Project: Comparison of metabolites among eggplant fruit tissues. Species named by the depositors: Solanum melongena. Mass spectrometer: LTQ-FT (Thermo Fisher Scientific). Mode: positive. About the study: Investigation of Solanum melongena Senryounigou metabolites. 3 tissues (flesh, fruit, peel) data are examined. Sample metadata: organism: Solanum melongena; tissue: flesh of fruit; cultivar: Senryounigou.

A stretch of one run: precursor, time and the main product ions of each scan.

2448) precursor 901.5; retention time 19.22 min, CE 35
productMz 253.2 y 1.15 / productMz 271.2 y 2.61 / productMz 412.4 y 2.08 / productMz 413.4 y 1.49 / productMz 882.5 y 100.00 / productMz 883.5 y 49.29 / productMz 884.5 y 13.92

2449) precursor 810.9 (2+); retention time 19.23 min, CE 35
productMz 666.1 y 12.95 / productMz 666.9 y 4.72 / productMz 680.1 y 41.94 / productMz 680.9 y 11.61 / productMz 722.6 y 16.54 / productMz 727.7 y 5.41 / productMz 728.6 y 4.01 / productMz 736.7 y 100.00 / productMz 737.7 y 13.95 / productMz 787.9 y 9.63 / productMz 788.6 y 10.49 / productMz 793.3 y 7.14 / productMz 1065.6 y 7.82 / productMz 1164.6 y 18.42 / productMz 1165.5 y 7.56 / productMz 1166.6 y 4.96 / productMz 1221.7 y 5.23 / productMz 1222.6 y 4.91

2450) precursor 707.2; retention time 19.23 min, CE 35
productMz 295.1 y 2.17 / productMz 323.1 y 42.02 / productMz 324.1 y 3.28 / productMz 341.1 y 15.64 / productMz 353.1 y 2.55 / productMz 355.0 y 8.26 / productMz 469.3 y 4.16 / productMz 496.9 y 7.75 / productMz 497.7 y 1.05 / productMz 513.2 y 2.04 / productMz 514.9 y 100.00 / productMz 516.1 y 3.55 / productMz 559.0 y 1.18 / productMz 687.4 y 1.19 / productMz 688.4 y 2.52 / productMz 689.7 y 1.01

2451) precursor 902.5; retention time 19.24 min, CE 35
productMz 271.2 y 1.96 / productMz 412.4 y 2.71 / productMz 413.3 y 1.82 / productMz 430.3 y 1.10 / productMz 882.5 y 100.00 / productMz 883.6 y 51.51 / productMz 884.5 y 15.94 / productMz 885.6 y 4.64

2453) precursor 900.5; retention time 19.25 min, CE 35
productMz 271.3 y 2.13 / productMz 412.4 y 2.58 / productMz 413.3 y 1.31 / productMz 882.6 y 100.00 / productMz 883.5 y 48.66

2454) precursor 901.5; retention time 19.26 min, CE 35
productMz 271.3 y 2.04 / productMz 412.4 y 2.49 / productMz 413.4 y 1.01 / productMz 825.4 y 1.14 / productMz 882.5 y 100.00 / productMz 883.5 y 46.02 / productMz 884.6 y 15.75

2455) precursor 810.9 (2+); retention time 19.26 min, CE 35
productMz 666.1 y 18.20 / productMz 680.1 y 59.96 / productMz 681.0 y 10.71 / productMz 722.6 y 16.20 / productMz 727.8 y 5.61 / productMz 728.4 y 4.53 / productMz 736.7 y 100.00 / productMz 737.6 y 11.73 / productMz 788.2 y 18.81 / productMz 793.3 y 5.16 / productMz 794.1 y 5.87 / productMz 994.4 y 4.20 / productMz 1065.5 y 7.07 / productMz 1066.5 y 5.22 / productMz 1164.6 y 21.57 / productMz 1165.6 y 14.10 / productMz 1221.6 y 9.38 / productMz 1222.6 y 7.05

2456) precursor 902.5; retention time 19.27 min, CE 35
productMz 271.3 y 2.43 / productMz 412.5 y 3.99 / productMz 413.4 y 1.49 / productMz 882.5 y 100.00 / productMz 883.5 y 60.06 / productMz 884.6 y 16.66 / productMz 885.6 y 2.50

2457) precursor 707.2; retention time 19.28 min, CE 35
productMz 231.1 y 1.64 / productMz 295.2 y 1.75 / productMz 297.2 y 2.93 / productMz 323.1 y 43.04 / productMz 324.1 y 2.43 / productMz 341.1 y 15.87 / productMz 355.0 y 11.45 / productMz 468.6 y 2.10 / productMz 469.3 y 3.95 / productMz 497.1 y 4.55 / productMz 513.3 y 3.94 / productMz 514.9 y 100.00 / productMz 516.0 y 3.86 / productMz 687.1 y 2.18 / productMz 688.0 y 1.47 / productMz 688.6 y 2.29 / productMz 695.5 y 1.45

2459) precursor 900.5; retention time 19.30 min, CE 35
productMz 271.3 y 1.63 / productMz 412.4 y 1.80 / productMz 413.4 y 1.16 / productMz 825.3 y 1.01 / productMz 882.5 y 100.00 / productMz 883.5 y 39.04

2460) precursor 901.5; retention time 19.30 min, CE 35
productMz 253.3 y 1.20 / productMz 412.4 y 2.06 / productMz 413.4 y 1.34 / productMz 882.5 y 100.00 / productMz 883.5 y 43.70 / productMz 884.5 y 14.59

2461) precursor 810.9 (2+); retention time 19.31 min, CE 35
productMz 308.2 y 3.87 / productMz 666.1 y 17.35 / productMz 667.1 y 3.25 / productMz 680.1 y 53.42 / productMz 681.1 y 8.58 / productMz 722.7 y 15.14 / productMz 723.6 y 5.79 / productMz 736.7 y 100.00 / productMz 737.5 y 15.82 / productMz 788.1 y 15.12 / productMz 793.2 y 6.63 / productMz 994.5 y 5.79 / productMz 1065.6 y 7.92 / productMz 1066.6 y 5.44 / productMz 1164.6 y 20.80 / productMz 1165.6 y 12.98 / productMz 1221.6 y 8.52 / productMz 1222.6 y 4.63

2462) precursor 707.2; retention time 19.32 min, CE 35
productMz 231.1 y 1.74 / productMz 267.3 y 1.89 / productMz 295.2 y 2.04 / productMz 323.2 y 48.41 / productMz 341.0 y 15.14 / productMz 353.1 y 1.62 / productMz 355.0 y 14.21 / productMz 469.0 y 1.64 / productMz 479.5 y 2.54 / productMz 497.0 y 8.06 / productMz 513.6 y 2.94 / productMz 514.5 y 11.32 / productMz 515.1 y 100.00 / productMz 516.2 y 6.10 / productMz 602.0 y 2.47 / productMz 618.4 y 2.84 / productMz 687.2 y 1.56 / productMz 689.1 y 3.37

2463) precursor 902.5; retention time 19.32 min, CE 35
productMz 271.4 y 1.22 / productMz 412.4 y 1.13 / productMz 430.3 y 1.07 / productMz 882.5 y 100.00 / productMz 883.5 y 58.40 / productMz 884.5 y 16.63 / productMz 885.6 y 3.13

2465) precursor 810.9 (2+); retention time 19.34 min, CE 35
productMz 665.9 y 10.46 / productMz 666.7 y 9.95 / productMz 680.0 y 57.23 / productMz 681.1 y 14.04 / productMz 722.7 y 15.64 / productMz 723.5 y 4.13 / productMz 727.7 y 7.23 / productMz 736.7 y 100.00 / productMz 737.5 y 16.02 / productMz 788.2 y 18.49 / productMz 793.2 y 9.84 / productMz 994.7 y 5.05 / productMz 1065.7 y 10.45 / productMz 1066.6 y 6.04 / productMz 1164.6 y 22.01 / productMz 1165.6 y 13.53 / productMz 1221.7 y 9.00 / productMz 1222.7 y 6.13

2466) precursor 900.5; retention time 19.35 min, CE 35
productMz 271.3 y 1.50 / productMz 829.1 y 1.34 / productMz 882.6 y 100.00 / productMz 883.6 y 39.65

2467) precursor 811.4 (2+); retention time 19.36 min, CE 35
productMz 665.9 y 9.41 / productMz 666.7 y 11.68 / productMz 680.1 y 55.52 / productMz 681.0 y 15.92 / productMz 722.6 y 14.90 / productMz 727.6 y 5.16 / productMz 736.6 y 100.00 / productMz 737.5 y 19.75 / productMz 788.1 y 18.43 / productMz 789.2 y 6.48 / productMz 793.3 y 7.28 / productMz 794.1 y 6.02 / productMz 994.6 y 5.87 / productMz 1065.5 y 8.50 / productMz 1164.6 y 14.73 / productMz 1165.7 y 10.49 / productMz 1166.7 y 5.86 / productMz 1221.6 y 8.39

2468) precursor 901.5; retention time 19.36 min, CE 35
productMz 412.5 y 1.21 / productMz 882.5 y 100.00 / productMz 883.5 y 42.33 / productMz 884.6 y 10.76

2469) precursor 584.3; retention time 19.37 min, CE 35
productMz 222.1 y 53.91 / productMz 223.3 y 6.04 / productMz 233.2 y 5.66 / productMz 234.0 y 4.07 / productMz 275.2 y 6.64 / productMz 329.0 y 18.68 / productMz 332.4 y 11.05 / productMz 346.3 y 35.60 / productMz 347.3 y 10.71 / productMz 363.3 y 100.00 / productMz 364.2 y 15.95 / productMz 420.3 y 11.23 / productMz 540.5 y 8.50 / productMz 551.9 y 3.87 / productMz 566.4 y 20.13 / productMz 567.4 y 61.57 / productMz 568.3 y 20.69 / productMz 569.5 y 4.89

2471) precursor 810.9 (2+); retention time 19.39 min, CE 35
productMz 666.1 y 16.88 / productMz 680.1 y 56.20 / productMz 681.1 y 10.70 / productMz 722.6 y 13.99 / productMz 723.6 y 3.36 / productMz 736.6 y 100.00 / productMz 737.6 y 22.74 / productMz 788.1 y 16.60 / productMz 789.0 y 4.03 / productMz 793.2 y 9.77 / productMz 794.1 y 3.34 / productMz 994.4 y 3.21 / productMz 1065.5 y 6.79 / productMz 1066.6 y 4.24 / productMz 1164.6 y 18.25 / productMz 1165.6 y 10.63 / productMz 1221.6 y 9.33 / productMz 1222.5 y 8.08

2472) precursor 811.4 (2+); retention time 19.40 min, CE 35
productMz 666.1 y 17.37 / productMz 680.1 y 58.25 / productMz 681.2 y 12.59 / productMz 722.7 y 16.05 / productMz 727.6 y 3.84 / productMz 736.7 y 100.00 / productMz 737.6 y 21.52 / productMz 788.2 y 16.50 / productMz 789.2 y 4.48 / productMz 793.2 y 7.19 / productMz 794.0 y 3.86 / productMz 1065.5 y 5.44 / productMz 1066.6 y 5.16 / productMz 1164.6 y 18.37 / productMz 1165.6 y 10.71 / productMz 1166.6 y 4.61 / productMz 1221.6 y 7.39 / productMz 1222.6 y 5.22

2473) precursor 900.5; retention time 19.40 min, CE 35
productMz 517.3 y 1.00 / productMz 706.9 y 1.67 / productMz 746.9 y 1.07 / productMz 757.3 y 1.34 / productMz 854.5 y 1.11 / productMz 882.5 y 100.00 / productMz 883.6 y 35.18

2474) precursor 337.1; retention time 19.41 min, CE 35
productMz 145.1 y 1.95 / productMz 163.1 y 100.00 / productMz 164.1 y 3.75 / productMz 181.2 y 2.26 / productMz 319.2 y 2.16

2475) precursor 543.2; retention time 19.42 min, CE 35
productMz 165.2 y 4.10 / productMz 222.1 y 63.48 / productMz 223.2 y 8.53 / productMz 287.4 y 6.62 / productMz 288.5 y 3.41 / productMz 293.3 y 71.39 / productMz 294.3 y 10.31 / productMz 305.3 y 4.64 / productMz 322.2 y 99.90 / productMz 323.3 y 15.82 / productMz 379.1 y 4.58 / productMz 492.0 y 4.06 / productMz 497.6 y 3.80 / productMz 499.4 y 4.36 / productMz 500.4 y 4.91 / productMz 524.3 y 3.29 / productMz 525.3 y 100.00 / productMz 526.4 y 29.81

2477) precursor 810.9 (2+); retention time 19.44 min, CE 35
productMz 666.1 y 23.88 / productMz 680.1 y 100.00 / productMz 681.1 y 16.85 / productMz 722.6 y 23.77 / productMz 727.8 y 7.82 / productMz 736.4 y 82.32 / productMz 737.1 y 81.74 / productMz 788.2 y 20.78 / productMz 789.3 y 5.59 / productMz 793.9 y 8.84 / productMz 994.5 y 11.45 / productMz 1065.5 y 9.81 / productMz 1066.6 y 7.35 / productMz 1164.6 y 27.81 / productMz 1165.6 y 17.72 / productMz 1166.7 y 8.88 / productMz 1221.6 y 9.64 / productMz 1222.7 y 10.15

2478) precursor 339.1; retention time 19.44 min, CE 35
productMz 119.0 y 2.92 / productMz 147.1 y 100.00 / productMz 148.0 y 2.43 / productMz 163.1 y 8.01 / productMz 164.1 y 8.00 / productMz 165.2 y 1.12

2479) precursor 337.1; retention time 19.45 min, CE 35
productMz 145.1 y 2.01 / productMz 163.1 y 100.00 / productMz 164.1 y 3.04 / productMz 181.0 y 2.70 / productMz 319.1 y 1.95

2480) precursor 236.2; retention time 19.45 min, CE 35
productMz 86.0 y 100.00 / productMz 87.1 y 5.81 / productMz 192.2 y 1.26

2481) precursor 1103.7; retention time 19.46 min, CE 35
productMz 485.3 y 13.46 / productMz 486.4 y 7.76 / productMz 607.4 y 9.92 / productMz 637.5 y 5.74 / productMz 647.4 y 18.02 / productMz 648.4 y 7.98 / productMz 665.3 y 100.00 / productMz 666.3 y 34.52 / productMz 667.3 y 7.76 / productMz 834.3 y 8.33 / productMz 891.6 y 4.91 / productMz 892.4 y 16.63 / productMz 893.5 y 6.49 / productMz 1043.5 y 31.18 / productMz 1044.6 y 27.20 / productMz 1083.7 y 14.69 / productMz 1084.6 y 13.99 / productMz 1085.5 y 5.93

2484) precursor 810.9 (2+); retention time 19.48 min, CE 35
productMz 666.1 y 20.67 / productMz 680.1 y 69.14 / productMz 681.1 y 15.32 / productMz 722.6 y 13.60 / productMz 723.6 y 5.67 / productMz 728.2 y 5.26 / productMz 736.6 y 100.00 / productMz 737.6 y 22.95 / productMz 788.1 y 18.80 / productMz 789.1 y 5.28 / productMz 792.8 y 6.54 / productMz 793.7 y 5.82 / productMz 1065.5 y 12.50 / productMz 1066.6 y 5.49 / productMz 1164.6 y 24.26 / productMz 1165.6 y 14.18 / productMz 1221.7 y 10.61 / productMz 1222.6 y 6.10
